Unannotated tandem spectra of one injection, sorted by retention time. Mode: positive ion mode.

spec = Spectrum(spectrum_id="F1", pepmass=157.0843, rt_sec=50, data=[(157.0834, 100), (139.9706, 46), (97.9695, 40), (132.9763, 23)])

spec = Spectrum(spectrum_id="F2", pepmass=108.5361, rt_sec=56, data=[(96.0098, 100), (98.0148, 72), (87.0063, 59), (90.9553, 35), (86.0060, 22)])

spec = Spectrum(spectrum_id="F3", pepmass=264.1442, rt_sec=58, data=[(264.1416, 100), (130.0493, 47), (159.0166, 39), (129.0919, 34), (193.0039, 33), (237.0658, 31), (206.0967, 30), (235.0348, 29), (211.2628, 10), (206.0197, 5), (230.9173, 5)])

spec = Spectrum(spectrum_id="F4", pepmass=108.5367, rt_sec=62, data=[(87.0044, 100), (96.0098, 88), (90.9492, 79), (98.8905, 16)])

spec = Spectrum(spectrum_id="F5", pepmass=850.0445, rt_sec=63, data=[(807.9941, 100), (850.0475, 89), (284.8716, 30), (449.9529, 26), (571.7924, 24), (535.7114, 22), (571.1033, 21), (809.0040, 20), (337.1127, 20), (248.7987, 19), (481.6501, 19), (631.6807, 19), (342.9447, 18), (543.9606, 18), (845.9857, 18), (613.9304, 16), (412.9637, 15), (655.9767, 15), (682.9431, 15), (739.8397, 15), (729.4354, 14), (378.2911, 14)])

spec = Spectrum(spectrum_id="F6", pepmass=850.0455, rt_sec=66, data=[(808.0020, 100), (850.0508, 26), (668.7007, 22), (227.9305, 19), (676.0306, 18), (687.6528, 18), (763.4709, 18), (334.8208, 18), (444.0312, 15), (808.1169, 15), (543.9514, 15), (809.1028, 15), (500.9265, 14), (572.0349, 14), (225.9450, 13), (471.9619, 13), (809.0271, 13), (675.9737, 12), (563.9619, 12), (599.1794, 12), (678.0375, 12), (757.8403, 12)])

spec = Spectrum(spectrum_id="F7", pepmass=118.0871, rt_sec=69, data=[(118.0881, 100), (100.9512, 23)])

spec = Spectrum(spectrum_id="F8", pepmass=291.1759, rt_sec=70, data=[(157.0851, 100), (110.1185, 26), (132.0668, 25), (139.1158, 23), (87.0786, 19), (164.9724, 19), (232.9245, 19), (227.2017, 18), (158.9840, 18), (182.9100, 17), (246.1063, 15), (273.9168, 14), (275.2608, 13), (222.9429, 11), (160.0536, 6)])

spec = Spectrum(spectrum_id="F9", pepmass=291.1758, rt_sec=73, data=[(157.0858, 100), (160.0601, 54), (171.0272, 43), (249.0495, 43), (273.0586, 33)])

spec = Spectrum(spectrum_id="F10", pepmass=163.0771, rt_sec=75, data=[(80.1044, 100), (130.0174, 97), (125.9838, 78), (117.9766, 76), (84.9620, 63), (145.0488, 61)])

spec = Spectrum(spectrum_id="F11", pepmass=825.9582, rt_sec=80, data=[(451.9496, 100), (364.9556, 81), (367.1463, 80), (531.2668, 78), (469.9038, 76), (577.9791, 76), (214.9279, 75), (688.7687, 73), (821.9894, 66), (602.9906, 64), (288.0612, 63), (263.9029, 58), (489.9707, 58), (649.8206, 56), (654.2979, 44), (766.9186, 37), (612.7685, 36), (690.9878, 31), (427.2608, 25), (787.9922, 17), (793.1736, 15), (814.1940, 15)])

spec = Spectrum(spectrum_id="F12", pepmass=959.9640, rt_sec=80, data=[(959.9557, 100), (958.0056, 77), (120.9860, 49), (729.8758, 46), (911.3895, 45), (792.6924, 44), (276.8561, 43), (709.0543, 41), (709.8167, 39), (688.7792, 37), (821.5678, 32), (451.9328, 25), (520.0640, 20), (170.0822, 6), (322.1035, 6), (394.1281, 6), (399.0727, 6), (541.1315, 6), (748.4240, 6), (819.1764, 6)])

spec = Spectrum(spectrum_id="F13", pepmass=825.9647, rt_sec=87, data=[(825.9635, 100), (687.1364, 48), (467.9192, 37), (695.9470, 32), (784.3633, 30), (225.9299, 28), (823.1180, 28), (241.9481, 27), (326.8803, 26), (711.9630, 26), (581.9332, 24), (351.9710, 23), (722.7339, 22), (500.8684, 20), (247.8901, 20), (386.9388, 19), (640.8868, 19), (672.7985, 18), (337.8977, 17), (595.1325, 17), (735.9137, 17), (823.0381, 16)])

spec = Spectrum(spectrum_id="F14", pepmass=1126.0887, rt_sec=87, data=[(188.0693, 100), (205.0992, 81), (923.0266, 45), (677.9802, 35), (922.0378, 35), (921.9955, 32), (189.0711, 29), (721.8364, 24), (935.7471, 23), (203.0317, 21), (1099.1483, 21), (868.9902, 21), (206.1024, 20), (944.0417, 20), (1078.9755, 19), (853.8671, 19), (770.0044, 16), (787.9919, 15), (923.9871, 15), (665.0605, 14), (103.1037, 13), (709.0539, 11)])

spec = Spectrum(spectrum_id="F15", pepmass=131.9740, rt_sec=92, data=[(113.9648, 100), (131.9760, 66), (111.0194, 49), (97.0077, 46), (130.0672, 39), (113.0985, 36), (88.0328, 31), (114.9666, 28), (114.0986, 8)])

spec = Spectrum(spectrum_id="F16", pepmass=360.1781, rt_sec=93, data=[(163.0853, 100), (105.0338, 96), (123.0744, 42), (164.0761, 38), (319.8703, 33), (178.9792, 22)])

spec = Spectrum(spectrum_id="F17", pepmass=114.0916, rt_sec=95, data=[(114.0914, 100), (79.9692, 5)])

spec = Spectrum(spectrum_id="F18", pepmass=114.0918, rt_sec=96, data=[(114.0919, 100), (96.0779, 14)])

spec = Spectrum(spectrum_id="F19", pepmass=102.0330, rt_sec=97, data=[(99.5328, 100), (88.0231, 63), (97.0252, 51), (99.4409, 33)])

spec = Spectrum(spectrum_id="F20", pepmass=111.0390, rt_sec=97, data=[(99.0131, 100), (86.9989, 72), (96.0117, 67), (88.0244, 65), (100.0305, 52), (102.0386, 51), (105.0078, 5)])

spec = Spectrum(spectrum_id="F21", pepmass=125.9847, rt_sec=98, data=[(90.9495, 100), (99.0388, 91), (102.0286, 85), (109.0281, 78), (89.9626, 75), (97.0645, 75)])

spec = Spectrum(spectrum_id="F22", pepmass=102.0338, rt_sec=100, data=[(91.0292, 100), (97.0285, 76), (79.0192, 46)])

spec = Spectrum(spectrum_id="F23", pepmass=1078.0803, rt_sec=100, data=[(157.0827, 100), (83.0181, 22), (158.0629, 19), (739.2612, 18), (1030.2321, 18), (790.0191, 18), (1039.9535, 18), (943.9809, 15), (160.0435, 15), (982.7770, 14), (821.1745, 14), (985.0592, 14), (364.1774, 12), (1068.9497, 11), (460.0618, 11), (870.0924, 11), (564.8401, 8), (235.8400, 2), (770.5839, 2), (960.8765, 2)])

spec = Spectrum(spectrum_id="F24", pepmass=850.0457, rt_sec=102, data=[(807.9943, 100), (850.0564, 33), (808.9982, 23), (384.0234, 14), (694.1161, 14), (327.9847, 13), (411.9341, 13), (770.0543, 12), (175.0253, 12), (757.4460, 12), (740.7484, 12), (257.9431, 12), (319.9526, 11), (229.9245, 11), (675.9716, 11), (533.0690, 11), (760.9791, 11), (431.9414, 10), (471.0853, 10), (456.0753, 10), (696.3858, 9), (580.6729, 9)])

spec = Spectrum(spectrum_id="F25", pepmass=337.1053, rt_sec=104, data=[(337.1092, 100), (214.9716, 23), (331.1280, 21), (320.2865, 19), (319.1313, 16), (263.1058, 15), (296.9072, 10), (277.9156, 7), (271.1143, 4), (191.8816, 2), (248.0718, 2), (310.0278, 2)])

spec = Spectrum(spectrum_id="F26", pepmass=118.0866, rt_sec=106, data=[(118.0858, 100), (101.8640, 18)])

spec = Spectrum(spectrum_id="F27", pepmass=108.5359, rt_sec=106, data=[(98.5135, 100), (88.5110, 34), (97.5147, 32), (90.9628, 24), (101.9985, 21), (99.1991, 9)])

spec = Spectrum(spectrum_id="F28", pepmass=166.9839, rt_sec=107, data=[(148.9750, 100), (151.1154, 52), (151.0983, 44), (120.9772, 38), (143.9948, 38), (138.9844, 32), (105.9612, 31), (130.9642, 30), (113.9138, 30), (84.9601, 28), (151.9279, 11)])

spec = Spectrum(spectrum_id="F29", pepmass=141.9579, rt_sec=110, data=[(117.1359, 100), (88.9548, 80), (111.0341, 80), (104.9650, 64), (97.0625, 62), (106.9787, 38), (83.9900, 9), (133.9362, 9)])

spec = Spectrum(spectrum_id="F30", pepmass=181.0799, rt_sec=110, data=[(141.9602, 100), (159.9666, 75), (116.9381, 59), (158.9776, 58), (159.9404, 56), (175.9866, 53), (113.9645, 51), (145.9600, 47), (155.0632, 42), (181.0808, 42), (131.9809, 39), (122.0598, 38), (145.9312, 37), (125.0606, 36), (154.0845, 34), (107.9493, 33), (157.9705, 31), (130.9643, 29), (165.1767, 5)])

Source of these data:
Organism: Homo sapiens
Mass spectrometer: maXis
Study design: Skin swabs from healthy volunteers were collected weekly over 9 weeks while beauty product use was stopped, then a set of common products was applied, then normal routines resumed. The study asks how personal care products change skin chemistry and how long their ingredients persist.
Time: week 8
Method: C18 positive ESI, maXis Q-TOF
Clinical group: healthy
Material: skin swab, Armpit
Treatment: personal products resumed
Study: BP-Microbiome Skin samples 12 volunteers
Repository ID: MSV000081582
